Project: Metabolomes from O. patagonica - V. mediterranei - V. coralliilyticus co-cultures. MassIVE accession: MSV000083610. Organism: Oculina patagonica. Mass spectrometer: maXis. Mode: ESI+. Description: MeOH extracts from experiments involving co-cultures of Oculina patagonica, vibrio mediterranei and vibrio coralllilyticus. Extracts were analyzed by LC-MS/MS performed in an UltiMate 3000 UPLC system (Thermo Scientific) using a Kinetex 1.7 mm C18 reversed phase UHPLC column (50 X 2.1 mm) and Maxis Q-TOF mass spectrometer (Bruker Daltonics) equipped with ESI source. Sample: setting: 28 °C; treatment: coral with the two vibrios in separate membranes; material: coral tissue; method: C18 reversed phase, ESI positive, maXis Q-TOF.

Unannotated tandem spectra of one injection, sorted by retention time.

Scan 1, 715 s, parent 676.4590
|M/Z|relative abundance|
|:-:|:-:|
|135.117|97|
|158.959|135|
|162.016|165|
|186.996|78|
|191.029|86|
|203.072|145|
|226.947|89|
|265.955|92|
|274.966|122|
|289.045|100|
|290.123|97|
|304.968|77|
|316.983|52|
|324.992|114|
|338.064|77|
|339.146|65|
|345.189|52|
|354.905|66|
|386.980|81|
|398.206|80|
|402.013|58|
|415.008|56|
|420.210|999|
|421.150|54|
|422.214|120|
|438.230|90|
|441.178|64|
|525.047|52|
|537.953|102|
|606.383|56|
|606.432|105|
|608.395|56|
|608.999|90|
|610.979|58|
|633.560|81|
|634.063|72|

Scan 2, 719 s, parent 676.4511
|M/Z|relative abundance|
|:-:|:-:|
|174.951|169|
|215.088|144|
|235.211|91|
|265.878|113|
|271.922|107|
|276.929|124|
|326.936|117|
|337.022|150|
|337.117|81|
|337.988|83|
|339.027|83|
|355.130|86|
|361.273|124|
|398.260|134|
|399.279|131|
|414.066|110|
|418.399|138|
|420.213|999|
|421.217|368|
|423.215|122|
|453.050|79|
|461.281|107|
|511.164|83|
|538.992|115|
|542.012|112|
|542.988|224|
|564.335|131|
|567.436|96|
|606.388|112|
|607.410|83|
|607.440|112|
|611.012|160|
|636.425|227|
|638.432|88|
|655.998|138|
|676.453|911|

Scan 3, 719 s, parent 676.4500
|M/Z|relative abundance|
|:-:|:-:|
|204.055|95|
|226.947|138|
|232.902|197|
|233.068|140|
|269.957|183|
|272.977|146|
|282.002|99|
|289.006|134|
|323.128|173|
|337.984|124|
|366.009|116|
|368.981|95|
|398.223|100|
|420.164|95|
|420.214|999|
|421.219|635|
|437.177|136|
|452.801|85|
|540.276|165|
|542.981|144|
|594.394|100|
|606.404|236|
|607.004|114|
|607.113|85|
|607.330|87|
|607.422|81|
|609.416|93|
|610.013|99|
|628.459|116|
|635.420|99|
|636.431|85|
|638.424|128|
|665.931|97|
|673.319|102|
|674.506|120|
|676.459|871|

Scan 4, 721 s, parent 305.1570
|M/Z|relative abundance|
|:-:|:-:|
|107.087|94|
|121.079|153|
|128.954|87|
|176.078|62|
|216.137|126|
|235.050|120|
|235.149|69|
|305.157|999|

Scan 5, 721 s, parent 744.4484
|M/Z|relative abundance|
|:-:|:-:|
|184.900|159|
|203.064|118|
|207.022|104|
|216.927|109|
|226.950|177|
|231.100|134|
|265.956|82|
|272.947|143|
|273.116|161|
|280.096|149|
|283.099|109|
|295.074|111|
|313.166|107|
|334.078|106|
|361.231|111|
|361.252|179|
|412.061|120|
|413.306|163|
|420.217|281|
|421.221|131|
|429.982|79|
|434.250|93|
|459.980|90|
|463.216|79|
|476.206|91|
|484.153|172|
|547.047|81|
|606.001|97|
|606.409|193|
|608.437|84|
|675.295|116|
|676.467|999|
|676.720|100|
|677.476|174|
|687.518|177|
|742.086|100|

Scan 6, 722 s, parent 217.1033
|M/Z|relative abundance|
|:-:|:-:|
|126.968|48|
|133.928|94|
|159.100|136|
|169.091|88|
|198.070|132|
|217.101|999|

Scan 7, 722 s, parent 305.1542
|M/Z|relative abundance|
|:-:|:-:|
|148.072|72|
|235.888|59|
|239.029|95|
|245.074|79|
|248.106|79|
|303.147|319|
|305.153|999|

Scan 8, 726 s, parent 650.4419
|M/Z|relative abundance|
|:-:|:-:|
|137.073|88|
|141.972|101|
|162.015|120|
|176.023|80|
|189.167|184|
|216.926|63|
|226.953|125|
|242.845|104|
|260.941|79|
|263.961|88|
|308.908|104|
|311.006|81|
|312.216|79|
|324.945|67|
|345.062|85|
|394.204|75|
|399.173|74|
|406.198|65|
|438.222|81|
|439.220|74|
|446.991|79|
|450.216|88|
|469.048|67|
|477.188|79|
|481.260|75|
|507.079|60|
|512.165|63|
|601.239|88|
|608.446|137|
|647.425|152|
|647.495|84|
|647.774|78|
|648.427|139|
|648.472|107|
|648.804|216|
|650.442|999|

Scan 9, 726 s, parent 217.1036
|M/Z|relative abundance|
|:-:|:-:|
|148.017|102|
|174.086|69|
|174.153|73|
|176.085|38|
|215.132|87|
|217.103|999|

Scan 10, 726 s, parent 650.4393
|M/Z|relative abundance|
|:-:|:-:|
|124.939|137|
|128.954|148|
|129.996|101|
|137.067|182|
|144.056|135|
|158.957|270|
|162.018|120|
|176.954|111|
|216.921|160|
|217.092|133|
|227.956|244|
|245.053|109|
|249.928|131|
|255.010|111|
|285.025|120|
|286.982|146|
|305.154|173|
|336.021|148|
|344.807|105|
|368.990|105|
|393.036|139|
|393.234|109|
|398.236|118|
|424.213|115|
|424.776|161|
|425.205|124|
|425.251|101|
|481.277|122|
|593.396|126|
|594.179|156|
|647.407|107|
|647.456|137|
|648.408|103|
|648.442|180|
|648.505|111|
|650.446|999|

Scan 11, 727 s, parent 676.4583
|M/Z|relative abundance|
|:-:|:-:|
|140.034|115|
|140.970|58|
|155.992|92|
|165.163|105|
|173.079|91|
|193.089|71|
|226.945|102|
|288.931|66|
|351.040|55|
|396.213|53|
|398.210|67|
|399.226|50|
|409.152|54|
|412.249|60|
|417.815|62|
|418.158|65|
|419.036|63|
|420.121|63|
|420.209|999|
|421.208|388|
|421.273|85|
|422.215|76|
|439.267|59|
|455.232|164|
|550.958|93|
|574.443|50|
|590.946|88|
|593.365|78|
|606.421|52|
|618.403|139|
|619.412|54|
|631.407|58|
|637.375|52|
|639.403|64|
|672.876|65|
|674.459|84|

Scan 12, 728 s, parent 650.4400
|M/Z|relative abundance|
|:-:|:-:|
|142.034|51|
|162.011|190|
|177.047|94|
|190.886|120|
|208.975|55|
|260.920|61|
|262.259|60|
|272.017|61|
|281.908|53|
|283.184|79|
|284.798|58|
|286.180|50|
|288.955|55|
|289.004|71|
|312.135|63|
|328.877|51|
|337.116|60|
|382.193|80|
|396.200|71|
|398.067|53|
|398.231|106|
|410.227|50|
|424.198|55|
|438.227|112|
|439.225|80|
|444.181|63|
|455.017|52|
|483.298|65|
|507.810|73|
|547.282|80|
|595.407|70|
|647.385|74|
|647.441|127|
|647.812|51|
|648.426|117|
|650.439|999|

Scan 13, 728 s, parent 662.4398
|M/Z|relative abundance|
|:-:|:-:|
|148.003|999|
|158.956|250|
|181.949|331|
|184.066|312|
|184.884|356|
|209.186|259|
|224.065|303|
|226.948|240|
|236.926|255|
|247.103|413|
|272.902|317|
|324.934|211|
|355.244|557|
|377.106|500|
|384.213|447|
|385.212|303|
|398.289|331|
|402.229|466|
|406.199|543|
|407.193|236|
|418.179|259|
|420.211|245|
|422.193|264|
|436.207|293|
|456.073|274|
|460.480|231|
|475.075|447|
|480.966|389|
|494.289|231|
|495.208|312|
|519.433|452|
|540.422|308|
|543.219|375|
|545.339|346|
|559.432|327|
|563.334|303|

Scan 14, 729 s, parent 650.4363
|M/Z|relative abundance|
|:-:|:-:|
|125.097|52|
|140.055|41|
|147.116|51|
|161.993|75|
|162.020|537|
|183.032|67|
|184.883|71|
|184.912|52|
|188.121|43|
|229.146|58|
|294.280|66|
|352.243|39|
|376.237|50|
|382.193|35|
|385.151|45|
|395.188|75|
|396.219|74|
|398.233|81|
|411.064|39|
|422.208|35|
|423.133|61|
|424.226|55|
|438.217|79|
|457.715|36|
|460.200|51|
|464.952|55|
|472.964|53|
|486.036|40|
|582.991|42|
|584.294|37|
|606.410|41|
|607.407|45|
|647.445|113|
|648.361|36|
|648.420|190|
|650.440|999|

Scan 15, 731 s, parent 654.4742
|M/Z|relative abundance|
|:-:|:-:|
|132.985|84|
|158.963|69|
|162.018|999|
|162.044|51|
|164.015|73|
|174.949|67|
|181.090|75|
|223.059|37|
|272.915|48|
|277.209|49|
|284.809|33|
|294.279|107|
|296.144|49|
|316.968|59|
|328.984|49|
|341.114|43|
|353.053|49|
|354.242|47|
|382.202|31|
|396.178|69|
|397.212|42|
|398.240|231|
|399.248|62|
|400.218|56|
|402.044|56|
|407.022|48|
|416.245|121|
|439.237|57|
|481.175|49|
|484.391|62|
|636.459|31|
|650.444|65|
|651.388|77|
|651.436|230|
|652.441|207|
|654.477|136|

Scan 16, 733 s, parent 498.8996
|M/Z|relative abundance|
|:-:|:-:|
|109.021|63|
|158.967|867|
|158.993|236|
|171.023|50|
|184.885|157|
|226.874|107|
|226.952|999|
|236.167|92|
|265.061|76|
|290.015|82|
|348.975|66|
|435.789|90|
|436.788|107|
|456.210|91|
|473.499|82|

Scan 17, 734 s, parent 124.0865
|M/Z|relative abundance|
|:-:|:-:|
|107.058|138|
|108.049|120|
|121.087|55|
|124.085|999|

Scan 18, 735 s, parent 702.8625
|M/Z|relative abundance|
|:-:|:-:|
|158.963|208|
|167.035|25|
|226.950|999|
|227.955|119|
|294.939|64|
|317.089|21|
|352.897|23|
|362.848|22|
|362.927|166|
|364.931|28|
|371.858|21|
|424.236|20|
|430.905|41|
|450.221|54|
|566.896|22|
|631.885|28|
|637.410|23|
|643.174|23|
|699.533|21|
|700.505|21|

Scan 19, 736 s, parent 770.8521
|M/Z|relative abundance|
|:-:|:-:|
|158.965|223|
|184.074|156|
|185.081|99|
|185.999|62|
|192.112|36|
|216.062|46|
|226.951|999|
|227.944|74|
|270.083|46|
|294.935|55|
|295.938|49|
|319.087|48|
|354.914|60|
|362.934|204|
|365.141|48|
|378.914|39|
|410.119|47|
|420.883|69|
|427.881|38|
|430.905|96|
|434.513|49|
|434.909|49|
|436.802|57|
|456.874|45|
|462.046|38|
|481.871|53|
|488.218|40|
|498.902|43|
|505.863|53|
|507.818|59|
|625.850|71|
|635.445|46|
|666.996|44|
|699.554|37|
|750.429|48|
|768.468|60|

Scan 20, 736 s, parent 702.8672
|M/Z|relative abundance|
|:-:|:-:|
|107.965|94|
|158.917|42|
|158.963|117|
|200.947|45|
|208.893|75|
|226.950|999|
|242.930|40|
|243.940|161|
|249.911|92|
|291.883|69|
|292.261|62|
|334.977|58|
|362.927|188|
|363.010|79|
|364.758|29|
|365.178|62|
|374.227|51|
|409.971|62|
|439.884|29|
|447.276|41|
|495.751|32|
|506.968|63|
|518.772|41|
|523.832|28|
|526.884|59|
|530.481|70|
|548.646|46|
|567.827|49|
|630.001|53|
|633.322|69|
|641.125|50|
|648.489|62|
|650.439|52|
|659.438|73|
|662.432|46|
|697.921|34|

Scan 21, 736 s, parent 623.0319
|M/Z|relative abundance|
|:-:|:-:|
|123.120|116|
|134.117|79|
|158.962|111|
|204.971|89|
|226.944|294|
|266.921|85|
|268.982|99|
|281.014|81|
|287.942|115|
|288.927|85|
|289.938|106|
|309.954|136|
|320.973|82|
|331.949|97|
|334.252|79|
|349.962|128|
|352.249|139|
|373.963|86|
|392.006|114|
|393.974|264|
|413.941|102|
|413.979|194|
|415.963|133|
|455.985|277|
|457.991|94|
|475.996|229|
|476.990|146|
|477.984|671|
|539.940|84|
|540.004|999|
|541.014|164|
|557.946|80|
|558.019|292|
|592.916|81|
|620.418|447|
|621.422|255|

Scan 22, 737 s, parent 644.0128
|M/Z|relative abundance|
|:-:|:-:|
|123.104|174|
|126.021|101|
|184.877|92|
|216.920|136|
|219.213|106|
|243.938|120|
|262.250|306|
|263.251|153|
|280.262|114|
|285.272|114|
|291.866|100|
|301.929|106|
|308.255|129|
|310.263|141|
|320.863|132|
|340.207|114|
|344.786|80|
|356.203|98|
|362.231|96|
|362.920|93|
|374.231|158|
|398.226|215|
|444.727|132|
|449.750|108|
|473.743|96|
|499.482|80|
|500.493|352|
|518.493|999|
|519.502|265|
|520.503|121|
|585.720|86|
|624.476|125|
|625.476|126|
|626.522|81|
|642.478|185|
|644.012|547|

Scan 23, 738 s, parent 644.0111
|M/Z|relative abundance|
|:-:|:-:|
|119.088|164|
|126.019|151|
|141.124|115|
|145.988|101|
|215.273|88|
|216.915|104|
|244.856|106|
|262.252|595|
|262.312|210|
|263.258|183|
|280.260|247|
|284.796|87|
|290.246|98|
|302.775|95|
|303.278|130|
|310.825|112|
|374.230|255|
|382.744|131|
|385.814|95|
|394.907|96|
|500.481|707|
|500.542|88|
|501.482|404|
|516.744|107|
|518.490|824|
|519.459|99|
|519.491|316|
|524.786|122|
|542.496|200|
|623.444|93|
|624.465|120|
|625.491|233|
|627.442|99|
|628.529|112|
|642.472|120|
|644.002|999|

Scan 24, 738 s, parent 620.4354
|M/Z|relative abundance|
|:-:|:-:|
|125.993|49|
|204.983|33|
|227.926|47|
|234.981|36|
|242.835|33|
|246.902|38|
|247.936|37|
|283.951|33|
|291.941|92|
|310.998|38|
|331.950|110|
|334.236|53|
|351.957|76|
|352.251|34|
|352.944|47|
|354.243|38|
|371.965|37|
|373.962|51|
|393.970|102|
|395.969|36|
|396.057|36|
|400.832|35|
|413.970|53|
|416.950|37|
|428.000|37|
|430.747|32|
|455.985|139|
|457.982|72|
|475.987|149|
|477.986|245|
|540.006|999|
|541.002|112|
|558.008|289|
|558.435|51|
|602.005|54|
|620.429|271|

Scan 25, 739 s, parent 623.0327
|M/Z|relative abundance|
|:-:|:-:|
|105.990|41|
|145.992|58|
|163.155|34|
|170.967|35|
|185.012|34|
|185.954|46|
|216.917|51|
|248.977|34|
|263.935|36|
|265.940|37|
|269.938|67|
|274.935|105|
|285.961|38|
|288.938|37|
|289.930|41|
|331.965|120|
|332.958|37|
|334.234|72|
|352.254|90|
|353.939|77|
|393.909|38|
|393.957|78|
|413.965|79|
|415.963|119|
|441.774|34|
|455.991|117|
|457.981|56|
|475.986|209|
|477.990|311|
|540.005|759|
|541.005|124|
|542.005|64|
|558.022|212|
|559.017|35|
|620.433|178|
|623.033|999|

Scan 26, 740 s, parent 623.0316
|M/Z|relative abundance|
|:-:|:-:|
|125.991|53|
|268.985|58|
|269.926|54|
|288.993|61|
|291.935|76|
|310.997|51|
|311.940|64|
|316.944|48|
|329.956|65|
|331.948|110|
|332.940|60|
|333.938|77|
|334.241|128|
|335.241|49|
|351.960|139|
|352.950|61|
|373.959|59|
|393.968|238|
|395.968|86|
|411.973|46|
|413.982|116|
|415.969|148|
|455.983|203|
|475.989|146|
|476.989|47|
|477.987|396|
|478.983|52|
|494.008|54|
|540.004|999|
|541.002|180|
|558.013|351|
|559.011|53|
|602.468|49|
|620.424|142|
|621.473|50|
|623.030|880|

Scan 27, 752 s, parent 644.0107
|M/Z|relative abundance|
|:-:|:-:|
|169.953|51|
|190.850|51|
|208.872|52|
|214.922|227|
|230.893|58|
|246.849|57|
|248.898|102|
|250.928|85|
|266.901|58|
|274.836|46|
|275.810|44|
|281.271|62|
|283.885|71|
|301.840|48|
|302.815|49|
|334.849|74|
|360.791|64|
|361.917|80|
|362.885|69|
|379.009|65|
|393.868|76|
|413.775|102|
|438.181|44|
|463.245|67|
|465.235|54|
|481.360|70|
|501.492|55|
|503.008|75|
|509.760|48|
|521.809|84|
|542.827|68|
|552.642|53|
|552.701|51|
|570.655|53|
|605.627|70|
|644.010|999|

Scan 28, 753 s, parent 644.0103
|M/Z|relative abundance|
|:-:|:-:|
|97.103|77|
|109.099|118|
|131.969|124|
|144.001|128|
|184.172|75|
|192.915|102|
|205.931|64|
|214.915|178|
|224.944|115|
|230.893|84|
|248.893|146|
|263.255|110|
|266.899|110|
|277.897|80|
|279.914|98|
|302.755|94|
|321.918|67|
|336.794|92|
|362.911|68|
|386.818|68|
|420.756|89|
|421.857|111|
|425.186|108|
|474.765|71|
|475.758|77|
|482.703|98|
|483.898|90|
|503.488|73|
|527.149|105|
|571.314|104|
|585.192|82|
|595.612|89|
|602.007|110|
|618.646|75|
|620.627|98|
|644.015|999|

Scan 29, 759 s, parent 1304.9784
|M/Z|relative abundance|
|:-:|:-:|
|210.919|149|
|246.862|92|
|262.880|88|
|262.928|114|
|268.872|114|
|278.899|105|
|312.052|116|
|315.869|126|
|316.786|118|
|325.894|130|
|329.066|149|
|509.723|174|
|514.726|160|
|536.720|99|
|567.916|97|
|622.023|408|
|623.035|109|
|636.726|84|
|683.941|280|
|685.940|128|
|701.959|999|
|702.967|292|
|703.963|599|
|704.942|128|
|711.957|391|
|712.951|198|
|713.955|410|
|718.689|116|
|721.952|128|
|757.970|135|
|782.067|133|
|872.801|143|
|1172.798|112|
|1189.673|99|
|1194.562|97|
|1294.909|99|

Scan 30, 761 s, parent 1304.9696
|M/Z|relative abundance|
|:-:|:-:|
|141.067|87|
|230.888|81|
|243.926|84|
|297.041|110|
|297.863|71|
|524.836|45|
|548.696|119|
|549.453|76|
|559.873|85|
|602.019|88|
|622.029|249|
|623.022|87|
|680.632|76|
|683.946|219|
|685.956|125|
|701.958|999|
|702.631|93|
|702.947|109|
|703.968|419|
|704.941|96|
|705.981|54|
|711.943|350|
|712.949|97|
|713.898|54|
|713.953|186|
|724.788|87|
|724.983|67|
|771.974|101|
|822.941|50|
|851.895|98|
|867.849|87|
|877.845|49|
|879.795|158|
|905.147|81|
|1170.354|45|
|1304.976|302|

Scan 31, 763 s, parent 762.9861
|M/Z|relative abundance|
|:-:|:-:|
|201.912|130|
|268.935|215|
|278.849|133|
|331.951|113|
|332.007|159|
|336.956|169|
|440.747|221|
|519.998|185|
|527.900|118|
|529.743|140|
|540.003|245|
|553.769|144|
|560.548|140|
|579.720|130|
|582.050|157|
|601.984|144|
|602.029|180|
|603.007|171|
|603.038|140|
|616.355|130|
|622.012|137|
|625.656|140|
|634.912|168|
|675.970|121|
|676.622|130|
|677.961|999|
|679.995|116|
|691.906|130|
|693.902|150|
|695.958|378|
|696.012|195|
|696.984|139|
|697.856|140|
|721.948|667|
|722.997|142|
|739.953|257|

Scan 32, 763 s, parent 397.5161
|M/Z|relative abundance|
|:-:|:-:|
|102.038|139|
|113.964|320|
|115.959|999|
|116.958|209|
|133.966|450|
|145.993|196|
|157.964|165|
|190.949|155|
|193.865|144|
|204.975|144|
|220.084|136|
|225.872|137|
|228.940|171|
|247.939|152|
|254.923|147|
|265.949|147|
|268.839|144|
|274.813|154|
|277.971|160|
|283.313|142|
|291.937|162|
|307.958|142|
|308.000|178|
|311.197|163|
|311.942|257|
|316.985|160|
|326.814|157|
|329.954|141|
|332.924|149|
|351.959|163|
|352.940|283|
|353.981|230|
|373.967|230|
|375.962|188|
|393.966|191|
|395.970|218|

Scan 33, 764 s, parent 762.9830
|M/Z|relative abundance|
|:-:|:-:|
|248.899|96|
|255.075|92|
|271.015|136|
|301.042|122|
|315.181|121|
|344.891|164|
|356.079|142|
|373.946|145|
|393.979|200|
|405.871|96|
|419.790|101|
|478.887|130|
|481.710|118|
|502.024|104|
|518.021|98|
|520.013|113|
|529.648|96|
|544.018|99|
|564.007|93|
|573.755|108|
|581.970|157|
|589.205|127|
|602.026|309|
|635.909|116|
|637.809|130|
|665.044|185|
|665.586|112|
|677.972|999|
|678.027|95|
|678.948|166|
|684.961|110|
|695.965|624|
|696.421|99|
|721.943|402|
|722.930|161|
|739.962|255|

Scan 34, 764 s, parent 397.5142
|M/Z|relative abundance|
|:-:|:-:|
|113.965|97|
|115.959|999|
|116.959|283|
|133.970|394|
|151.978|111|
|186.906|135|
|191.954|88|
|220.870|121|
|229.984|124|
|236.835|99|
|260.876|129|
|268.825|104|
|277.971|110|
|286.971|320|
|287.866|140|
|287.959|114|
|308.161|88|
|312.945|130|
|314.178|86|
|316.983|244|
|326.781|106|
|326.994|111|
|330.180|97|
|331.952|104|
|346.989|122|
|375.961|106|
|377.005|97|

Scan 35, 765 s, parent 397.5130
|M/Z|relative abundance|
|:-:|:-:|
|115.959|999|
|133.944|226|
|133.969|534|
|142.008|187|
|167.016|220|
|167.940|228|
|180.968|213|
|181.962|147|
|190.916|149|
|204.976|187|
|219.064|147|
|229.928|201|
|247.933|183|
|253.944|165|
|277.967|201|
|288.966|155|
|291.949|171|
|292.010|161|
|296.843|161|
|296.985|193|
|303.971|171|
|308.767|199|
|308.987|149|
|318.984|203|
|327.011|139|
|327.986|143|
|333.953|137|
|343.773|153|
|347.991|137|
|355.198|250|
|355.959|163|
|371.977|173|
|376.234|135|

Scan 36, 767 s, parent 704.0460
|M/Z|relative abundance|
|:-:|:-:|
|283.867|92|
|293.028|51|
|302.816|108|
|307.814|57|
|313.215|66|
|318.799|160|
|322.791|138|
|326.797|98|
|351.956|77|
|417.693|82|
|426.213|102|
|436.897|79|
|472.692|79|
|477.993|65|
|499.734|65|
|510.105|62|
|517.520|99|
|526.732|108|
|528.358|76|
|538.016|55|
|542.780|88|
|553.737|88|
|570.958|63|
|585.028|55|
|602.001|125|
|602.041|74|
|617.968|63|
|618.660|48|
|622.018|130|
|622.658|60|
|623.038|78|
|623.973|91|
|630.710|65|
|644.013|999|
|645.013|145|
|698.007|81|

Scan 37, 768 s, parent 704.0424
|M/Z|relative abundance|
|:-:|:-:|
|214.912|63|
|282.902|55|
|333.822|97|
|366.085|31|
|383.834|66|
|388.960|78|
|410.799|99|
|433.770|44|
|439.215|84|
|442.827|126|
|463.920|32|
|479.729|54|
|516.729|44|
|519.991|55|
|533.612|38|
|534.702|127|
|543.584|107|
|543.728|59|
|564.225|101|
|575.743|48|
|596.682|44|
|601.993|75|
|602.038|60|
|622.011|183|
|630.705|48|
|644.000|999|
|645.021|55|
|646.014|55|
|647.022|93|
|648.840|48|
|687.592|37|
|696.647|34|

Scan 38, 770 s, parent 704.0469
|M/Z|relative abundance|
|:-:|:-:|
|266.090|78|
|322.895|71|
|336.892|118|
|370.811|93|
|445.818|67|
|471.652|83|
|491.917|56|
|497.687|144|
|518.795|98|
|526.588|55|
|537.758|72|
|538.633|89|
|540.008|178|
|555.738|92|
|575.229|146|
|578.682|67|
|582.041|141|
|583.549|47|
|583.835|80|
|584.082|98|
|602.963|44|
|603.022|49|
|608.760|72|
|613.294|104|
|622.165|99|
|623.026|62|
|626.027|46|
|644.013|999|
|645.016|179|
|649.108|74|
|658.511|99|
|699.958|64|

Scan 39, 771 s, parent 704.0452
|M/Z|relative abundance|
|:-:|:-:|
|212.969|166|
|229.010|49|
|256.877|118|
|292.880|178|
|329.941|109|
|347.959|171|
|358.225|106|
|364.817|133|
|380.806|102|
|400.922|100|
|406.240|120|
|449.763|146|
|503.096|82|
|507.814|98|
|519.058|131|
|526.120|73|
|594.877|89|
|602.029|206|
|603.023|71|
|616.789|104|
|621.992|86|
|643.943|78|
|644.009|999|
|645.005|439|
|647.022|102|
|685.964|109|
|693.996|169|

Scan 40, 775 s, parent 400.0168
|M/Z|relative abundance|
|:-:|:-:|
|113.964|110|
|115.958|999|
|116.959|218|
|130.980|107|
|133.969|528|
|134.968|93|
|136.945|85|
|161.969|119|
|182.986|130|
|189.976|103|
|208.967|98|
|229.916|82|
|238.009|99|
|243.958|111|
|246.859|96|
|265.827|128|
|267.941|125|
|268.933|161|
|270.921|103|
|271.933|90|
|277.970|194|
|286.969|114|
|287.972|88|
|292.922|117|
|299.124|109|
|307.185|96|
|311.952|143|
|333.954|173|
|335.839|85|
|336.991|94|
|338.844|177|
|338.997|82|
|351.973|93|
|352.950|90|
|353.954|115|
|393.972|88|
